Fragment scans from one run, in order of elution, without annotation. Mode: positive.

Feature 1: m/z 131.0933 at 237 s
BEGIN PEAKS
105.0685; I=13,
95.0850; I=17,
93.0696; I=11,
91.0537; I=17,
89.0591; I=51,
88.0746; I=22,
87.0432; I=22,
81.0689; I=23,
79.0537; I=24,
77.0380; I=33,
73.0280; I=16,
71.0489; I=12,
70.0646; I=65,
69.0685; I=18,
67.0535; I=23,
65.0378; I=12,
64.9269; I=43,
62.9286; I=100
END PEAKS

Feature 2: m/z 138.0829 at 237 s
BEGIN PEAKS
133.0845; I=19,
123.1157; I=14,
105.0683; I=13,
93.0685; I=14,
91.0530; I=23,
89.0591; I=42,
88.0751; I=21,
87.0434; I=15,
84.0802; I=14,
81.0691; I=23,
79.0540; I=23,
77.0378; I=40,
73.0278; I=19,
70.0649; I=61,
69.0700; I=21,
67.0540; I=24,
64.9267; I=53,
62.9285; I=100
END PEAKS

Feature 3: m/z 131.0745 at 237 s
BEGIN PEAKS
105.0692; I=12,
93.0691; I=17,
91.0539; I=24,
89.0592; I=46,
88.0749; I=17,
87.0436; I=29,
81.0693; I=23,
80.0512; I=12,
79.0535; I=25,
77.0379; I=22,
73.0281; I=14,
71.0480; I=13,
70.0645; I=51,
69.0690; I=17,
67.0538; I=27,
65.0376; I=16,
64.9268; I=49,
62.9285; I=100
END PEAKS

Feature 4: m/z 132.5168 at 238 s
BEGIN PEAKS
107.0844; I=11,
105.0691; I=13,
102.0904; I=12,
93.0684; I=11,
91.0537; I=16,
89.0593; I=41,
88.0748; I=17,
87.0438; I=23,
81.0696; I=24,
80.0528; I=13,
79.0540; I=23,
77.0379; I=22,
73.0282; I=14,
70.0650; I=53,
69.0700; I=15,
67.0536; I=27,
64.9266; I=47,
62.9285; I=100
END PEAKS

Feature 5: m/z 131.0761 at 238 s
BEGIN PEAKS
107.0840; I=15,
105.0684; I=16,
102.0907; I=13,
93.0676; I=15,
91.0534; I=21,
89.0593; I=48,
88.0757; I=15,
87.0433; I=22,
81.0692; I=21,
79.0534; I=19,
77.0378; I=33,
73.0278; I=14,
71.0491; I=16,
70.0647; I=50,
69.0695; I=18,
67.0536; I=27,
64.9267; I=47,
62.9286; I=100
END PEAKS

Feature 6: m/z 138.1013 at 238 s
BEGIN PEAKS
133.0863; I=13,
93.0692; I=15,
91.0538; I=29,
89.0588; I=41,
88.0750; I=24,
87.0438; I=15,
81.0693; I=22,
79.0538; I=17,
77.0381; I=35,
73.0281; I=15,
71.0843; I=14,
71.0482; I=19,
70.0646; I=53,
69.0688; I=13,
67.0541; I=26,
65.0385; I=15,
64.9267; I=45,
62.9288; I=100
END PEAKS

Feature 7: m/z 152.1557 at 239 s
BEGIN PEAKS
119.0845; I=18,
105.0688; I=12,
95.0847; I=13,
93.0694; I=15,
91.0537; I=23,
89.0591; I=36,
88.0751; I=18,
87.0433; I=22,
81.0685; I=15,
79.0535; I=16,
77.0382; I=30,
73.0280; I=15,
70.0649; I=52,
69.0689; I=12,
67.0535; I=27,
65.0380; I=12,
64.9267; I=36,
62.9287; I=100
END PEAKS

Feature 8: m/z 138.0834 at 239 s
BEGIN PEAKS
119.0849; I=47,
107.0847; I=29,
95.0842; I=14,
91.0539; I=27,
89.0588; I=47,
88.0754; I=21,
87.0435; I=25,
81.0692; I=32,
79.0536; I=20,
77.0380; I=36,
73.0281; I=16,
71.0489; I=19,
70.0647; I=72,
69.0691; I=21,
67.0537; I=35,
65.0380; I=17,
64.9266; I=49,
62.9285; I=100
END PEAKS

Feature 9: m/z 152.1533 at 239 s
BEGIN PEAKS
120.0865; I=13,
119.0848; I=85,
107.0841; I=31,
105.0693; I=15,
93.0689; I=13,
91.0536; I=39,
89.0588; I=35,
88.0748; I=23,
87.0436; I=18,
81.0691; I=17,
79.0541; I=20,
77.0375; I=32,
73.0276; I=16,
71.0487; I=15,
70.0647; I=62,
67.0536; I=33,
64.9265; I=34,
62.9285; I=100
END PEAKS

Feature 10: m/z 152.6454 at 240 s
BEGIN PEAKS
135.0789; I=12,
120.0876; I=11,
119.0849; I=100,
107.0850; I=34,
105.0696; I=8,
93.0690; I=9,
91.0534; I=25,
89.0589; I=18,
88.0751; I=13,
87.0429; I=10,
81.0688; I=12,
79.0541; I=13,
77.0379; I=13,
70.0648; I=37,
69.0331; I=11,
67.0535; I=15,
64.9269; I=23,
62.9287; I=48
END PEAKS

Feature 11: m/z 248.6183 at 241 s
BEGIN PEAKS
135.0793; I=12,
120.0880; I=8,
119.0850; I=100,
107.0850; I=35,
105.0691; I=4,
91.0536; I=14,
89.0594; I=5,
83.0484; I=4,
77.0378; I=4,
70.0646; I=8,
69.0332; I=10,
64.9264; I=6,
62.9285; I=11
END PEAKS

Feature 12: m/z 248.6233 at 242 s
BEGIN PEAKS
135.0799; I=9,
120.0879; I=8,
119.0851; I=100,
107.0850; I=35,
91.0538; I=15,
69.0333; I=8,
62.9286; I=7
END PEAKS

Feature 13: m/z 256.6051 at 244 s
BEGIN PEAKS
135.0795; I=9,
120.0881; I=8,
119.0852; I=100,
107.0850; I=33,
91.0536; I=13,
69.0330; I=8
END PEAKS

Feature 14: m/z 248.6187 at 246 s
BEGIN PEAKS
135.0794; I=7,
120.0880; I=7,
119.0849; I=100,
107.0849; I=36,
105.0689; I=4,
91.0537; I=14,
89.0592; I=7,
85.0278; I=4,
83.0484; I=5,
77.0381; I=5,
70.0647; I=13,
69.0332; I=9,
64.9271; I=5,
62.9285; I=11
END PEAKS

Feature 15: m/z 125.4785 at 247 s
BEGIN PEAKS
120.0874; I=12,
119.0844; I=100,
107.0847; I=43,
105.0687; I=13,
93.0684; I=12,
91.0537; I=30,
89.0593; I=31,
88.0752; I=17,
87.0436; I=13,
81.0695; I=14,
79.0535; I=13,
77.0381; I=23,
70.0648; I=60,
69.0695; I=11,
69.0330; I=17,
67.0538; I=15,
64.9266; I=22,
62.9287; I=63
END PEAKS

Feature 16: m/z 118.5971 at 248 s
BEGIN PEAKS
107.0848; I=34,
102.0909; I=14,
95.0844; I=16,
91.0539; I=30,
89.0591; I=58,
88.0750; I=21,
87.0440; I=22,
81.0696; I=20,
79.0543; I=26,
77.0378; I=31,
73.0284; I=28,
70.0648; I=92,
69.0701; I=15,
69.0333; I=15,
67.0534; I=24,
65.0385; I=20,
64.9264; I=42,
62.9285; I=100
END PEAKS

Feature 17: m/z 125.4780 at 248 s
BEGIN PEAKS
119.0843; I=69,
107.0847; I=35,
93.0682; I=17,
91.0536; I=38,
89.0594; I=69,
88.0753; I=36,
87.0433; I=30,
81.0689; I=25,
79.0539; I=28,
77.0384; I=41,
73.0279; I=33,
71.0487; I=17,
70.0647; I=100,
69.0700; I=25,
69.0332; I=21,
67.0533; I=22,
64.9267; I=55,
62.9282; I=97
END PEAKS

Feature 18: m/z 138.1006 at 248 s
BEGIN PEAKS
133.0856; I=21,
119.0849; I=57,
107.0845; I=30,
105.0687; I=18,
102.0901; I=16,
91.0534; I=35,
89.0590; I=55,
88.0752; I=26,
87.0436; I=26,
81.0697; I=24,
80.0529; I=17,
79.0537; I=23,
77.0386; I=31,
73.0275; I=16,
70.0648; I=92,
67.0537; I=28,
64.9265; I=41,
62.9284; I=100
END PEAKS

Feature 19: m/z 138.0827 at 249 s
BEGIN PEAKS
133.0860; I=18,
119.0846; I=47,
107.0846; I=22,
93.0691; I=16,
91.0536; I=31,
89.0593; I=47,
88.0751; I=32,
87.0436; I=28,
81.0691; I=15,
79.0534; I=25,
77.0382; I=33,
73.0282; I=18,
71.0491; I=19,
70.0647; I=100,
69.0691; I=14,
67.0535; I=21,
64.9265; I=35,
62.9283; I=96
END PEAKS

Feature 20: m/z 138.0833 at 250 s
BEGIN PEAKS
133.0850; I=19,
119.0845; I=28,
107.0840; I=14,
91.0537; I=26,
89.0591; I=54,
88.0754; I=30,
87.0436; I=21,
81.0689; I=24,
79.0538; I=22,
77.0380; I=41,
73.0277; I=21,
71.0491; I=14,
70.0645; I=100,
69.0703; I=18,
67.0535; I=24,
65.0377; I=14,
64.9266; I=38,
62.9285; I=94
END PEAKS

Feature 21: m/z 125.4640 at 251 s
BEGIN PEAKS
119.0727; I=26,
107.0739; I=20,
105.0581; I=15,
95.0755; I=13,
93.0595; I=16,
91.0438; I=20,
89.0506; I=55,
88.0663; I=39,
87.0347; I=25,
81.0615; I=24,
79.0457; I=22,
77.0302; I=32,
73.0210; I=29,
70.0581; I=100,
69.0622; I=21,
67.0468; I=28,
64.9204; I=41,
62.9223; I=89
END PEAKS

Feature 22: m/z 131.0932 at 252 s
BEGIN PEAKS
119.0850; I=24,
107.0851; I=24,
91.0539; I=31,
89.0591; I=73,
88.0751; I=24,
87.0431; I=31,
81.0697; I=33,
80.0546; I=22,
79.0537; I=26,
77.0376; I=40,
73.0275; I=26,
71.0494; I=18,
70.0650; I=73,
69.0694; I=22,
67.0536; I=40,
65.0382; I=17,
64.9265; I=38,
62.9285; I=100
END PEAKS

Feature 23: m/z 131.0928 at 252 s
BEGIN PEAKS
119.0845; I=16,
105.0697; I=15,
95.0852; I=19,
93.0685; I=18,
91.0536; I=29,
89.0591; I=70,
88.0749; I=28,
87.0435; I=23,
81.0691; I=21,
79.0536; I=20,
77.0378; I=34,
73.0275; I=28,
71.0489; I=14,
70.0648; I=74,
69.0698; I=21,
67.0534; I=26,
64.9267; I=37,
62.9285; I=100
END PEAKS

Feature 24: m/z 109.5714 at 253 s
BEGIN PEAKS
107.0848; I=13,
95.0840; I=15,
93.0698; I=16,
91.0541; I=30,
90.9752; I=12,
89.0590; I=63,
88.0751; I=18,
87.0434; I=23,
81.0693; I=24,
79.0539; I=22,
77.0379; I=38,
73.0280; I=30,
71.0849; I=13,
70.0646; I=57,
69.0695; I=17,
67.0538; I=28,
64.9267; I=47,
62.9287; I=100
END PEAKS

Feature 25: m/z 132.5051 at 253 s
BEGIN PEAKS
119.0736; I=21,
107.0745; I=18,
95.0757; I=24,
93.0604; I=16,
91.0452; I=25,
89.0511; I=62,
88.0666; I=28,
87.0355; I=25,
81.0615; I=24,
79.0463; I=31,
77.0303; I=30,
73.0212; I=36,
70.0583; I=49,
69.0634; I=18,
67.0473; I=34,
65.0322; I=18,
64.9209; I=43,
62.9226; I=100
END PEAKS

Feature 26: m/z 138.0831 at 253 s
BEGIN PEAKS
133.0862; I=21,
123.0798; I=12,
95.0844; I=19,
91.0538; I=26,
89.0594; I=61,
88.0754; I=24,
87.0433; I=34,
81.0694; I=23,
80.0518; I=13,
79.0534; I=20,
77.0381; I=35,
73.0282; I=36,
70.0646; I=64,
69.0696; I=18,
67.0542; I=24,
65.0384; I=13,
64.9266; I=36,
62.9286; I=100
END PEAKS

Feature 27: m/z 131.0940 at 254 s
BEGIN PEAKS
119.0844; I=17,
107.0845; I=14,
95.0849; I=20,
93.0692; I=17,
91.0538; I=21,
89.0594; I=59,
88.0753; I=19,
87.0430; I=19,
81.0694; I=25,
79.0531; I=23,
77.0380; I=25,
73.0277; I=28,
71.0484; I=14,
70.0649; I=55,
69.0694; I=16,
67.0535; I=35,
64.9266; I=37,
62.9285; I=100
END PEAKS

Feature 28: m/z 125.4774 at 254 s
BEGIN PEAKS
119.0847; I=17,
95.0846; I=20,
93.0685; I=19,
91.0532; I=30,
89.0595; I=82,
88.0755; I=19,
87.0435; I=22,
81.0689; I=26,
80.0546; I=18,
79.0535; I=31,
77.0380; I=42,
73.0282; I=35,
70.0647; I=54,
69.0689; I=17,
67.0535; I=28,
65.0385; I=17,
64.9265; I=46,
62.9285; I=100
END PEAKS

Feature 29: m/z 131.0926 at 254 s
BEGIN PEAKS
119.0841; I=14,
95.0848; I=20,
93.0689; I=15,
91.0535; I=29,
89.0593; I=63,
88.0744; I=15,
87.0434; I=21,
81.0688; I=25,
79.0541; I=21,
77.0379; I=36,
73.0277; I=22,
71.0488; I=15,
70.0643; I=38,
69.0691; I=20,
67.0540; I=22,
65.0378; I=13,
64.9269; I=43,
62.9287; I=100
END PEAKS

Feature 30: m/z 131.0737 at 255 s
BEGIN PEAKS
107.0845; I=20,
95.0843; I=19,
93.0691; I=16,
91.0537; I=32,
89.0590; I=74,
88.0756; I=20,
87.0435; I=35,
81.0688; I=26,
80.0537; I=18,
79.0534; I=23,
77.0377; I=30,
73.0279; I=21,
71.0487; I=15,
70.0646; I=57,
69.0692; I=17,
67.0536; I=35,
64.9269; I=50,
62.9286; I=100
END PEAKS

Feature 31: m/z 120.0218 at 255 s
BEGIN PEAKS
105.0692; I=18,
95.0845; I=19,
93.0692; I=18,
91.0535; I=28,
89.0588; I=72,
88.0750; I=24,
87.0438; I=22,
81.0690; I=22,
79.0537; I=21,
77.0374; I=30,
73.0275; I=33,
71.0489; I=20,
70.0646; I=41,
69.0688; I=18,
67.0535; I=33,
65.0378; I=15,
64.9269; I=42,
62.9286; I=100
END PEAKS

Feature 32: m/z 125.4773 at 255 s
BEGIN PEAKS
119.0844; I=20,
107.0841; I=20,
105.0689; I=16,
95.0848; I=18,
93.0683; I=14,
91.0534; I=30,
89.0591; I=61,
88.0755; I=23,
87.0434; I=33,
81.0695; I=25,
79.0538; I=16,
77.0388; I=33,
73.0281; I=32,
70.0645; I=50,
69.0695; I=27,
67.0539; I=25,
64.9267; I=40,
62.9287; I=100
END PEAKS

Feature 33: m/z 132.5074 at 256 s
BEGIN PEAKS
119.0746; I=16,
107.0752; I=16,
95.0773; I=22,
93.0610; I=27,
91.0465; I=25,
89.0515; I=76,
88.0672; I=19,
87.0360; I=34,
81.0623; I=26,
79.0469; I=19,
77.0315; I=46,
73.0215; I=35,
71.0430; I=15,
70.0587; I=55,
69.0640; I=29,
67.0481; I=35,
64.9213; I=56,
62.9231; I=100
END PEAKS

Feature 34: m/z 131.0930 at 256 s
BEGIN PEAKS
107.0841; I=15,
105.0690; I=14,
95.0847; I=19,
93.0678; I=15,
91.0537; I=26,
89.0592; I=72,
88.0745; I=13,
87.0434; I=28,
81.0695; I=25,
79.0538; I=22,
77.0380; I=24,
73.0280; I=30,
71.0489; I=14,
70.0646; I=37,
69.0692; I=19,
67.0536; I=28,
64.9267; I=36,
62.9285; I=100
END PEAKS

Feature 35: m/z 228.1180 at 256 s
BEGIN PEAKS
133.0856; I=21,
119.0842; I=16,
107.0853; I=17,
105.0686; I=15,
93.0690; I=17,
91.0532; I=21,
89.0593; I=73,
88.0751; I=17,
87.0439; I=28,
81.0694; I=26,
79.0534; I=18,
77.0379; I=34,
73.0281; I=34,
70.0647; I=42,
69.0691; I=18,
67.0536; I=31,
64.9270; I=42,
62.9285; I=100
END PEAKS

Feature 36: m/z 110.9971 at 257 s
BEGIN PEAKS
107.0848; I=15,
105.0692; I=18,
95.0845; I=20,
93.0692; I=20,
91.0538; I=32,
89.0594; I=82,
88.0749; I=22,
87.0436; I=24,
81.0687; I=29,
79.0540; I=33,
77.0377; I=44,
73.0279; I=34,
71.0483; I=15,
70.0644; I=36,
69.0694; I=23,
67.0531; I=29,
64.9267; I=39,
62.9286; I=100
END PEAKS

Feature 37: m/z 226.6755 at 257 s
BEGIN PEAKS
133.0860; I=16,
95.0847; I=13,
93.0689; I=13,
91.0541; I=16,
89.0587; I=68,
88.0747; I=13,
87.0435; I=21,
81.0691; I=18,
79.0534; I=20,
77.0377; I=33,
73.0280; I=27,
71.0851; I=15,
71.0480; I=13,
70.0648; I=24,
69.0691; I=17,
67.0537; I=32,
64.9262; I=41,
62.9286; I=100
END PEAKS

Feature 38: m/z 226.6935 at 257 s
BEGIN PEAKS
133.0844; I=19,
107.0849; I=15,
93.0693; I=17,
91.0534; I=20,
90.9753; I=14,
89.0592; I=67,
88.0747; I=14,
87.0437; I=24,
81.0690; I=17,
79.0538; I=22,
77.0378; I=29,
73.0281; I=25,
71.0492; I=16,
70.0645; I=34,
69.0684; I=16,
67.0534; I=22,
64.9267; I=38,
62.9287; I=100
END PEAKS

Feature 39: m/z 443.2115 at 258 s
BEGIN PEAKS
133.0726; I=24,
107.0741; I=17,
105.0590; I=14,
95.0749; I=19,
93.0593; I=15,
91.0441; I=25,
89.0505; I=89,
87.0348; I=23,
81.0614; I=31,
79.0453; I=26,
77.0309; I=31,
73.0203; I=29,
71.0420; I=17,
70.0580; I=34,
69.0623; I=21,
67.0472; I=21,
64.9202; I=48,
62.9223; I=100
END PEAKS

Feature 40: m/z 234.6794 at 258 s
BEGIN PEAKS
133.0848; I=25,
119.0848; I=16,
107.0848; I=16,
95.0846; I=22,
93.0698; I=20,
91.0538; I=33,
89.0590; I=67,
87.0435; I=28,
81.0693; I=25,
79.0537; I=22,
77.0383; I=44,
73.0276; I=26,
71.0483; I=16,
70.0649; I=38,
69.0692; I=18,
67.0534; I=28,
64.9265; I=40,
62.9285; I=100
END PEAKS

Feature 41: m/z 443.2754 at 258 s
BEGIN PEAKS
133.0855; I=20,
107.0840; I=14,
95.0845; I=19,
93.0681; I=19,
91.0532; I=30,
89.0591; I=69,
87.0435; I=27,
81.0695; I=27,
80.0534; I=13,
79.0536; I=21,
77.0379; I=27,
73.0279; I=30,
71.0854; I=18,
70.0645; I=34,
69.0687; I=13,
67.0535; I=28,
64.9268; I=48,
62.9285; I=100
END PEAKS

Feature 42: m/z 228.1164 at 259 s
BEGIN PEAKS
135.1169; I=18,
133.0851; I=20,
119.0840; I=18,
107.0846; I=18,
93.0689; I=18,
91.0537; I=27,
89.0593; I=71,
87.0434; I=27,
81.0699; I=23,
79.0539; I=19,
77.0382; I=30,
73.0281; I=24,
70.0649; I=42,
69.0691; I=21,
67.0532; I=29,
65.0382; I=15,
64.9267; I=47,
62.9286; I=100
END PEAKS

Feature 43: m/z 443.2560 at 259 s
BEGIN PEAKS
135.1155; I=17,
133.0862; I=16,
107.0847; I=21,
93.0691; I=21,
91.0538; I=27,
89.0596; I=92,
87.0431; I=25,
83.0844; I=15,
81.0696; I=26,
79.0535; I=20,
77.0380; I=28,
73.0279; I=29,
71.0484; I=18,
70.0647; I=33,
69.0695; I=22,
67.0536; I=29,
64.9270; I=42,
62.9284; I=100
END PEAKS

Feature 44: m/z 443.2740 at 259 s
BEGIN PEAKS
135.1163; I=14,
133.0851; I=18,
119.0856; I=14,
107.0846; I=22,
95.0854; I=22,
93.0692; I=25,
91.0534; I=23,
89.0591; I=81,
87.0435; I=34,
81.0693; I=24,
79.0534; I=20,
77.0381; I=33,
73.0285; I=27,
71.0493; I=17,
70.0647; I=34,
67.0541; I=26,
64.9264; I=45,
62.9286; I=100
END PEAKS

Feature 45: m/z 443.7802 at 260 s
BEGIN PEAKS
135.1152; I=17,
133.0847; I=25,
109.0996; I=17,
107.0842; I=19,
95.0846; I=17,
93.0690; I=22,
91.0538; I=30,
89.0593; I=76,
87.0429; I=24,
81.0694; I=23,
79.0532; I=21,
77.0381; I=41,
73.0277; I=28,
70.0648; I=34,
69.0699; I=20,
67.0538; I=38,
64.9264; I=48,
62.9285; I=100
END PEAKS

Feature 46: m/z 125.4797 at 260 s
BEGIN PEAKS
107.0844; I=18,
105.0685; I=19,
95.0849; I=23,
93.0694; I=17,
91.0539; I=26,
89.0592; I=86,
87.0438; I=35,
81.0689; I=25,
79.0535; I=19,
77.0384; I=37,
73.0638; I=17,
73.0277; I=21,
71.0484; I=16,
70.0649; I=39,
69.0697; I=21,
67.0539; I=35,
64.9267; I=43,
62.9284; I=100
END PEAKS

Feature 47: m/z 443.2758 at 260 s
BEGIN PEAKS
133.0855; I=30,
107.0853; I=17,
95.0851; I=20,
93.0694; I=18,
91.0532; I=25,
89.0591; I=77,
87.0435; I=28,
81.0695; I=27,
79.0531; I=26,
77.0380; I=31,
73.0281; I=17,
71.0494; I=15,
70.0650; I=28,
69.0695; I=19,
67.0532; I=26,
65.0385; I=14,
64.9270; I=41,
62.9285; I=100
END PEAKS

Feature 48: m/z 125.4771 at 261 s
BEGIN PEAKS
107.0850; I=15,
95.0854; I=16,
93.0691; I=19,
91.0533; I=23,
89.0592; I=77,
87.0432; I=25,
81.0694; I=20,
80.0534; I=13,
79.0531; I=21,
77.0382; I=26,
73.0281; I=25,
71.0493; I=16,
70.0649; I=28,
69.0693; I=18,
67.0541; I=28,
65.0386; I=13,
64.9268; I=45,
62.9285; I=100
END PEAKS

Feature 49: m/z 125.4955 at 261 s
BEGIN PEAKS
107.0843; I=16,
95.0847; I=18,
93.0692; I=16,
91.0535; I=25,
89.0591; I=74,
87.0434; I=28,
81.0692; I=25,
80.0544; I=17,
79.0539; I=26,
77.0383; I=51,
73.0281; I=24,
71.0484; I=18,
70.0651; I=32,
69.0693; I=22,
67.0536; I=28,
65.0376; I=18,
64.9270; I=40,
62.9286; I=100
END PEAKS

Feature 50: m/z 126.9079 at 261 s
BEGIN PEAKS
109.0896; I=13,
107.0750; I=15,
95.0760; I=18,
93.0610; I=19,
91.0456; I=22,
89.0513; I=79,
87.0352; I=24,
81.0622; I=21,
80.0458; I=15,
79.0471; I=19,
77.0308; I=21,
73.0213; I=25,
71.0427; I=17,
70.0582; I=26,
69.0631; I=20,
67.0476; I=27,
64.9207; I=36,
62.9230; I=100
END PEAKS

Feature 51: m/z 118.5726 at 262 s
BEGIN PEAKS
109.0899; I=13,
107.0736; I=13,
95.0755; I=17,
93.0597; I=17,
91.0449; I=26,
89.0506; I=80,
87.0348; I=23,
81.0615; I=17,
80.0452; I=14,
79.0462; I=19,
77.0305; I=37,
73.0209; I=22,
71.0416; I=16,
70.0577; I=29,
69.0628; I=19,
67.0471; I=22,
64.9206; I=39,
62.9228; I=100
END PEAKS

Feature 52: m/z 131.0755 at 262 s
BEGIN PEAKS
109.1001; I=12,
107.0847; I=12,
95.0840; I=14,
93.0689; I=15,
91.0535; I=22,
89.0593; I=70,
87.0436; I=27,
81.0692; I=14,
80.0532; I=12,
79.0537; I=17,
77.0381; I=32,
73.0280; I=26,
71.0491; I=17,
70.0645; I=21,
69.0689; I=15,
67.0533; I=27,
64.9265; I=43,
62.9283; I=100
END PEAKS

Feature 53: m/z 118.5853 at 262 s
BEGIN PEAKS
107.0741; I=18,
105.0589; I=13,
95.0756; I=20,
93.0600; I=16,
91.0452; I=22,
89.0508; I=91,
87.0348; I=27,
81.0614; I=24,
79.0461; I=22,
77.0309; I=41,
73.0203; I=28,
71.0783; I=13,
71.0417; I=20,
70.0578; I=33,
69.0627; I=18,
67.0475; I=41,
64.9204; I=44,
62.9223; I=100
END PEAKS

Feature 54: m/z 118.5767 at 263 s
BEGIN PEAKS
95.0843; I=14,
93.0690; I=14,
91.0535; I=28,
89.0591; I=78,
87.0437; I=21,
83.0849; I=11,
81.0686; I=20,
80.0531; I=15,
79.0538; I=22,
77.0379; I=32,
73.0280; I=19,
71.0489; I=14,
70.0651; I=23,
69.0692; I=13,
67.0538; I=32,
64.9268; I=41,
62.9285; I=100,
60.0804; I=11
END PEAKS

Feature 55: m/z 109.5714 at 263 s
BEGIN PEAKS
95.0846; I=16,
93.0681; I=16,
91.0543; I=28,
90.9765; I=12,
89.0593; I=75,
87.0434; I=34,
81.0689; I=19,
80.0531; I=18,
79.0534; I=23,
77.0384; I=34,
73.0280; I=24,
71.0486; I=13,
70.0650; I=28,
69.0690; I=16,
67.0538; I=32,
65.0382; I=17,
64.9264; I=34,
62.9286; I=100
END PEAKS

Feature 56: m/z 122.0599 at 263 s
BEGIN PEAKS
107.0834; I=16,
95.0848; I=14,
93.0695; I=12,
91.0542; I=16,
90.9758; I=11,
89.0593; I=65,
87.0434; I=24,
81.0698; I=21,
79.0536; I=19,
77.0377; I=25,
73.0281; I=19,
71.0485; I=12,
70.0651; I=25,
69.0693; I=15,
67.0537; I=22,
65.0384; I=12,
64.9270; I=40,
62.9284; I=100
END PEAKS

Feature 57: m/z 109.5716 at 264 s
BEGIN PEAKS
102.0679; I=16,
95.0846; I=15,
93.0692; I=18,
91.0537; I=30,
89.0589; I=92,
87.0432; I=38,
83.0851; I=16,
81.0688; I=24,
80.0545; I=17,
79.0533; I=33,
77.0379; I=43,
73.0281; I=28,
71.0490; I=17,
70.0643; I=34,
69.0688; I=23,
67.0534; I=32,
64.9266; I=52,
62.9285; I=100
END PEAKS

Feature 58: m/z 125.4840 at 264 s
BEGIN PEAKS
107.0741; I=19,
95.0761; I=14,
93.0604; I=16,
91.0444; I=18,
89.0509; I=79,
87.0352; I=31,
81.0614; I=25,
80.0460; I=23,
79.0459; I=17,
77.0310; I=33,
73.0209; I=29,
71.0419; I=16,
70.0577; I=26,
69.0629; I=20,
67.0475; I=29,
65.0325; I=14,
64.9205; I=47,
62.9226; I=100
END PEAKS

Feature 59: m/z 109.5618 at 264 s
BEGIN PEAKS
95.0756; I=17,
93.0599; I=16,
91.0451; I=29,
89.0502; I=83,
87.0345; I=29,
84.0721; I=13,
81.0608; I=22,
80.0448; I=21,
79.0454; I=28,
77.0305; I=36,
73.0208; I=34,
71.0426; I=17,
70.0575; I=24,
69.0626; I=25,
67.0473; I=29,
65.0317; I=14,
64.9201; I=47,
62.9222; I=100
END PEAKS

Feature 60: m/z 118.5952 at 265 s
BEGIN PEAKS
107.0848; I=14,
105.0695; I=14,
95.0845; I=14,
93.0686; I=18,
91.0534; I=19,
90.9762; I=15,
89.0592; I=66,
87.0435; I=28,
81.0691; I=24,
80.0533; I=16,
79.0537; I=20,
77.0380; I=33,
73.0280; I=24,
71.0487; I=17,
70.0653; I=25,
67.0538; I=27,
64.9265; I=33,
62.9286; I=100
END PEAKS

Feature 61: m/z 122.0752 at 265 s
BEGIN PEAKS
107.0840; I=13,
105.0685; I=11,
95.0845; I=18,
93.0686; I=12,
91.0540; I=26,
89.0590; I=70,
87.0433; I=30,
81.0689; I=18,
80.0533; I=15,
79.0536; I=25,
77.0376; I=33,
73.0278; I=28,
71.0479; I=16,
70.0647; I=27,
69.0697; I=16,
67.0537; I=30,
64.9266; I=39,
62.9285; I=100
END PEAKS

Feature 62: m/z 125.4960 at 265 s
BEGIN PEAKS
95.0844; I=14,
93.0682; I=16,
91.0539; I=22,
90.9762; I=12,
89.0593; I=78,
87.0438; I=28,
81.0686; I=23,
79.0541; I=24,
77.0374; I=27,
73.0644; I=13,
73.0278; I=30,
71.0486; I=16,
70.0645; I=30,
69.0694; I=21,
67.0537; I=26,
65.0378; I=15,
64.9265; I=44,
62.9286; I=100
END PEAKS

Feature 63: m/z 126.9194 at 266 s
BEGIN PEAKS
105.0690; I=13,
95.0847; I=17,
91.0538; I=23,
89.0593; I=70,
87.0437; I=21,
83.0852; I=11,
81.0688; I=23,
80.0524; I=12,
79.0539; I=20,
77.0382; I=25,
73.0281; I=24,
71.0486; I=11,
70.0649; I=22,
69.0701; I=20,
67.0534; I=24,
65.0383; I=11,
64.9267; I=39,
62.9287; I=100
END PEAKS

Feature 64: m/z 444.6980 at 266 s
BEGIN PEAKS
133.0843; I=17,
107.0833; I=13,
105.0690; I=14,
95.0846; I=12,
91.0538; I=21,
89.0591; I=62,
87.0436; I=23,
81.0691; I=21,
79.0524; I=12,
77.0378; I=35,
73.0276; I=23,
71.0479; I=13,
70.0647; I=25,
69.0695; I=17,
67.0537; I=25,
65.0381; I=19,
64.9264; I=40,
62.9284; I=100
END PEAKS

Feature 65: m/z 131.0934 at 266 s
BEGIN PEAKS
119.0853; I=12,
105.0685; I=11,
95.0841; I=15,
93.0685; I=16,
91.0534; I=27,
89.0592; I=84,
87.0433; I=30,
81.0696; I=16,
80.0535; I=25,
79.0535; I=32,
77.0377; I=35,
73.0639; I=12,
73.0268; I=15,
71.0482; I=14,
70.0653; I=34,
67.0533; I=22,
64.9266; I=46,
62.9285; I=100
END PEAKS

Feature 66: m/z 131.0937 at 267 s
BEGIN PEAKS
95.0851; I=17,
93.0696; I=13,
91.0540; I=28,
89.0593; I=64,
87.0436; I=22,
81.0696; I=19,
80.0525; I=16,
79.0538; I=26,
77.0380; I=35,
73.0645; I=10,
73.0279; I=14,
71.0484; I=15,
70.0650; I=21,
69.0699; I=14,
67.0535; I=24,
65.0378; I=10,
64.9265; I=41,
62.9286; I=100
END PEAKS

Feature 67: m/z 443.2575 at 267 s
BEGIN PEAKS
133.0849; I=21,
102.0679; I=13,
95.0848; I=16,
93.0691; I=14,
91.0535; I=29,
89.0592; I=66,
87.0433; I=28,
81.0696; I=23,
80.0532; I=13,
79.0537; I=21,
77.0382; I=37,
73.0279; I=16,
70.0650; I=23,
69.0694; I=22,
67.0536; I=28,
65.0376; I=16,
64.9265; I=42,
62.9285; I=100
END PEAKS

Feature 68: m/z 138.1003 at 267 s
BEGIN PEAKS
133.0876; I=22,
105.0695; I=13,
99.0428; I=14,
95.0841; I=14,
93.0682; I=14,
91.0536; I=30,
90.9758; I=13,
89.0595; I=70,
87.0436; I=21,
81.0697; I=21,
79.0532; I=25,
77.0380; I=32,
73.0280; I=25,
70.0647; I=25,
69.0688; I=13,
67.0538; I=26,
64.9264; I=41,
62.9285; I=100
END PEAKS

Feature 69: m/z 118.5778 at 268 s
BEGIN PEAKS
105.0680; I=16,
95.0850; I=12,
93.0691; I=11,
91.0537; I=23,
89.0589; I=70,
87.0431; I=25,
81.0694; I=18,
80.0525; I=14,
79.0537; I=20,
77.0381; I=35,
73.0639; I=12,
73.0279; I=23,
71.0481; I=20,
70.0651; I=23,
69.0691; I=17,
67.0534; I=25,
64.9269; I=40,
62.9285; I=100
END PEAKS

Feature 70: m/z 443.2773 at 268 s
BEGIN PEAKS
133.0853; I=19,
123.0796; I=15,
95.0842; I=17,
91.0539; I=32,
89.0591; I=72,
87.0434; I=29,
81.0696; I=25,
80.0526; I=15,
79.0537; I=20,
77.0378; I=33,
73.0283; I=20,
71.0852; I=13,
70.0656; I=22,
69.0696; I=22,
67.0535; I=27,
65.0379; I=14,
64.9268; I=43,
62.9285; I=100
END PEAKS

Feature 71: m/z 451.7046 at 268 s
BEGIN PEAKS
133.0857; I=23,
105.0689; I=11,
93.0694; I=12,
91.0533; I=23,
89.0590; I=68,
87.0432; I=31,
81.0694; I=19,
80.0519; I=11,
79.0542; I=22,
77.0381; I=28,
73.0282; I=24,
71.0847; I=12,
71.0486; I=17,
70.0650; I=27,
69.0696; I=21,
67.0539; I=18,
64.9265; I=43,
62.9284; I=100
END PEAKS

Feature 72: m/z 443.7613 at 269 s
BEGIN PEAKS
133.0844; I=20,
119.0849; I=13,
107.0844; I=16,
91.0538; I=25,
89.0591; I=68,
87.0438; I=20,
81.0691; I=20,
80.0524; I=16,
79.0536; I=23,
77.0380; I=33,
73.0277; I=26,
71.0484; I=14,
70.0643; I=23,
69.0689; I=20,
67.0533; I=21,
65.0380; I=13,
64.9267; I=47,
62.9287; I=100
END PEAKS

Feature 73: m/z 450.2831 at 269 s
BEGIN PEAKS
133.0849; I=24,
107.0850; I=16,
93.0680; I=17,
91.0533; I=29,
90.9759; I=16,
89.0594; I=81,
87.0436; I=23,
81.0692; I=25,
79.0533; I=21,
77.0381; I=25,
73.0276; I=32,
71.0490; I=18,
70.0652; I=21,
69.0695; I=22,
67.0534; I=34,
65.0380; I=19,
64.9267; I=50,
62.9284; I=100
END PEAKS

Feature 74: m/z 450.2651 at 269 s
BEGIN PEAKS
362.2666; I=14,
133.0849; I=24,
123.0805; I=14,
119.0840; I=15,
93.0686; I=15,
91.0538; I=27,
90.9769; I=15,
89.0589; I=57,
87.0440; I=30,
81.0689; I=24,
79.0534; I=23,
77.0384; I=29,
73.0278; I=27,
70.0649; I=29,
69.0693; I=16,
67.0533; I=26,
64.9262; I=43,
62.9285; I=100
END PEAKS

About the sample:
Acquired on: 6540 Q-TOF LC/MS
Study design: Each run is a single purified toxin, so there are no biological comparison groups.
Preparation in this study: Purified toxin standards analysed by reverse-phase LC-MS/MS on an Agilent 6540 Q-TOF.
Material: azaspiracid AZA-7
Run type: standard
Study: MetaboLights MTBLS599 - GNPS Marine toxins spectral database for dereplication purpose
Tags: GNPS Metabolomics MetaboLights
Repository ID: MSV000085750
